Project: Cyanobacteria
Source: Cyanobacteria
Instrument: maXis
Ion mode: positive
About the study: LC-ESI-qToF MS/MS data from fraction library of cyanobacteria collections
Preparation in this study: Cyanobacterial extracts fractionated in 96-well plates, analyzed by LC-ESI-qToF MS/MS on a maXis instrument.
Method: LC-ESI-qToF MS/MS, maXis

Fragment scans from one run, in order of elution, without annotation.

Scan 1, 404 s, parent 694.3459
217.0758 Th / 24 | 268.0897 Th / 35 | 371.2249 Th / 27 | 377.2373 Th / 23 | 385.2624 Th / 26 | 482.2159 Th / 100 | 483.2198 Th / 45 | 591.1959 Th / 25 | 595.3005 Th / 38 | 596.2964 Th / 29

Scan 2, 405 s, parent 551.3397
200.1045 Th / 77 | 227.1292 Th / 71 | 241.1545 Th / 62 | 243.1212 Th / 61 | 259.1200 Th / 70 | 335.2094 Th / 62 | 367.2358 Th / 71 | 465.2331 Th / 100 | 491.2432 Th / 65 | 522.1995 Th / 77

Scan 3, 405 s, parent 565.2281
143.9878 Th / 37 | 385.7255 Th / 40 | 449.1847 Th / 44 | 493.2480 Th / 44 | 521.2235 Th / 46 | 522.2205 Th / 82 | 536.2419 Th / 44 | 537.2478 Th / 51 | 550.2164 Th / 100 | 551.2240 Th / 47

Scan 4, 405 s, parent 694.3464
143.1435 Th / 12 | 385.2380 Th / 21 | 481.2494 Th / 16 | 482.2150 Th / 100 | 483.2166 Th / 37 | 577.2828 Th / 21 | 595.2984 Th / 50 | 596.3049 Th / 31 | 650.3555 Th / 13 | 692.2779 Th / 15

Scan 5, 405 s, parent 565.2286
301.1418 Th / 27 | 493.2558 Th / 32 | 521.2261 Th / 31 | 522.2260 Th / 58 | 523.2320 Th / 35 | 536.2460 Th / 43 | 547.2294 Th / 41 | 548.2314 Th / 26 | 550.2198 Th / 100 | 551.2213 Th / 35

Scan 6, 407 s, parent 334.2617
145.1042 Th / 28 | 192.1091 Th / 42 | 195.0993 Th / 29 | 207.0986 Th / 60 | 221.1137 Th / 37 | 233.1156 Th / 51 | 235.1292 Th / 100 | 247.1261 Th / 75 | 273.1449 Th / 34 | 332.3294 Th / 57

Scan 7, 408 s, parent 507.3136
142.1519 Th / 41 | 171.0697 Th / 45 | 364.1746 Th / 45 | 381.1810 Th / 64 | 421.2135 Th / 69 | 422.2196 Th / 62 | 428.1831 Th / 41 | 473.7934 Th / 47 | 504.2362 Th / 41 | 505.2444 Th / 100

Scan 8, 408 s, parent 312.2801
107.0854 Th / 3 | 109.1039 Th / 4 | 123.1193 Th / 3 | 156.1363 Th / 4 | 167.0404 Th / 4 | 170.1548 Th / 4 | 247.1687 Th / 3 | 280.2631 Th / 100 | 281.2670 Th / 21 | 293.2118 Th / 5

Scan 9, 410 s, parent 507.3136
136.0741 Th / 51 | 198.0423 Th / 47 | 216.0028 Th / 46 | 234.1611 Th / 55 | 289.1763 Th / 64 | 318.1005 Th / 47 | 437.0956 Th / 48 | 462.1972 Th / 49 | 504.2461 Th / 79 | 505.2485 Th / 100

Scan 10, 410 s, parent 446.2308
156.9910 Th / 73 | 165.0537 Th / 56 | 168.0526 Th / 52 | 204.1103 Th / 52 | 213.1136 Th / 68 | 247.1288 Th / 100 | 273.1843 Th / 56 | 287.1521 Th / 56 | 406.1825 Th / 57 | 443.3430 Th / 58

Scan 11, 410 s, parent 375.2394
125.0219 Th / 74 | 143.0810 Th / 69 | 205.1182 Th / 75 | 223.1293 Th / 100 | 234.1604 Th / 74 | 235.1297 Th / 92 | 279.1546 Th / 74 | 307.1805 Th / 70 | 346.1999 Th / 75 | 346.3702 Th / 79

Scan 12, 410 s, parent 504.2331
155.0707 Th / 100 | 215.0909 Th / 62 | 230.1093 Th / 53 | 235.1486 Th / 49 | 285.0651 Th / 48 | 305.9050 Th / 56 | 420.1928 Th / 64 | 421.2202 Th / 49 | 498.6758 Th / 58 | 502.3687 Th / 79

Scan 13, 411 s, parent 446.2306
247.1309 Th / 100

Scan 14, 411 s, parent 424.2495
107.0901 Th / 8 | 148.0178 Th / 10 | 168.0570 Th / 29 | 169.0412 Th / 85 | 170.0499 Th / 15 | 171.0370 Th / 28 | 186.0681 Th / 15 | 392.2311 Th / 100 | 393.2404 Th / 11 | 394.2288 Th / 42

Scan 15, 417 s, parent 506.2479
135.0826 Th / 8 | 141.0720 Th / 7 | 153.0709 Th / 7 | 275.1592 Th / 10 | 288.0714 Th / 7 | 356.1708 Th / 7 | 438.7463 Th / 7 | 445.2219 Th / 8 | 503.1810 Th / 8 | 504.2479 Th / 100

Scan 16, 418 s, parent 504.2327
216.1091 Th / 86 | 228.1760 Th / 77 | 277.1044 Th / 100 | 333.2481 Th / 83 | 372.6566 Th / 86 | 398.8328 Th / 80 | 406.3808 Th / 82 | 438.2093 Th / 85 | 451.1997 Th / 82 | 452.2022 Th / 85

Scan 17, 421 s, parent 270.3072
131.0899 Th / 74 | 156.8945 Th / 100 | 171.0624 Th / 89 | 187.1500 Th / 85 | 223.2035 Th / 81

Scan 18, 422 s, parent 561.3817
181.0226 Th / 89 | 216.1412 Th / 91 | 288.9308 Th / 84 | 315.1798 Th / 86 | 408.8279 Th / 98 | 463.2437 Th / 93 | 517.1808 Th / 84 | 528.9983 Th / 100 | 536.2930 Th / 95 | 559.3854 Th / 93

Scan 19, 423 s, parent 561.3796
107.9719 Th / 95 | 203.9121 Th / 68 | 220.9313 Th / 73 | 291.1065 Th / 73 | 342.8799 Th / 71 | 426.6944 Th / 66 | 493.1461 Th / 71 | 517.2307 Th / 68 | 558.4296 Th / 73 | 559.6014 Th / 100

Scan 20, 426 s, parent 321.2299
149.0080 Th / 17 | 177.1258 Th / 20 | 197.0834 Th / 23 | 219.1626 Th / 16 | 221.1502 Th / 17 | 224.1170 Th / 16 | 265.1944 Th / 17 | 273.1797 Th / 18 | 319.1436 Th / 16 | 319.2216 Th / 100

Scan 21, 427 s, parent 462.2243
151.0729 Th / 28 | 186.0811 Th / 26 | 198.9654 Th / 28 | 216.0706 Th / 28 | 264.9382 Th / 27 | 266.9376 Th / 29 | 274.9577 Th / 29 | 406.7654 Th / 27 | 433.1938 Th / 28 | 460.2567 Th / 100

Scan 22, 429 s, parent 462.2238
127.0466 Th / 62 | 191.1104 Th / 40 | 240.9871 Th / 48 | 301.1723 Th / 51 | 304.1051 Th / 44 | 315.2393 Th / 56 | 329.8479 Th / 46 | 414.2256 Th / 58 | 459.2973 Th / 41 | 460.3985 Th / 100

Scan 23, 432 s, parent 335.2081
179.1033 Th / 8 | 233.1455 Th / 7 | 234.1593 Th / 100 | 235.1307 Th / 17 | 235.1632 Th / 8 | 236.1381 Th / 8 | 245.1454 Th / 8 | 251.1639 Th / 9 | 275.1618 Th / 40 | 333.1996 Th / 11

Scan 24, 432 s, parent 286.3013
109.1000 Th / 65 | 161.0375 Th / 65 | 163.0289 Th / 62 | 175.1553 Th / 100 | 205.1845 Th / 60 | 217.0874 Th / 60 | 233.1272 Th / 77 | 268.3349 Th / 60 | 269.1180 Th / 66 | 269.3074 Th / 68

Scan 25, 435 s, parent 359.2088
105.0699 Th / 15 | 122.0948 Th / 9 | 148.0781 Th / 17 | 192.1120 Th / 8 | 232.1411 Th / 34 | 233.1097 Th / 9 | 261.1455 Th / 9 | 273.1453 Th / 17 | 328.2626 Th / 100 | 329.2666 Th / 31

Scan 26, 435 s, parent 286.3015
111.1131 Th / 63 | 141.1665 Th / 73 | 165.1141 Th / 67 | 198.0820 Th / 61 | 211.1544 Th / 69 | 221.2269 Th / 78 | 222.9711 Th / 69 | 232.1129 Th / 70 | 284.2765 Th / 75 | 284.3283 Th / 100

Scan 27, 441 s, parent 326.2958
184.1675 Th / 3 | 294.2790 Th / 100 | 295.2816 Th / 18 | 296.2843 Th / 4

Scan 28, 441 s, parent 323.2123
123.0820 Th / 5 | 133.0976 Th / 5 | 135.1144 Th / 5 | 182.1522 Th / 5 | 184.1676 Th / 8 | 206.0883 Th / 5 | 207.0982 Th / 5 | 275.9478 Th / 5 | 294.2780 Th / 100 | 321.2359 Th / 12

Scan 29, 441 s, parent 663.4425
189.1283 Th / 8 | 227.0486 Th / 10 | 294.2752 Th / 8 | 341.2154 Th / 11 | 348.2842 Th / 100 | 348.3322 Th / 8 | 349.1871 Th / 11 | 349.2904 Th / 21 | 569.1168 Th / 8 | 592.3063 Th / 9

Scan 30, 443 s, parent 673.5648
133.0863 Th / 6 | 207.1384 Th / 6 | 329.1751 Th / 7 | 346.2405 Th / 6 | 348.2867 Th / 100 | 349.2836 Th / 35 | 517.2240 Th / 6 | 630.7158 Th / 6 | 638.8570 Th / 6 | 671.4557 Th / 11
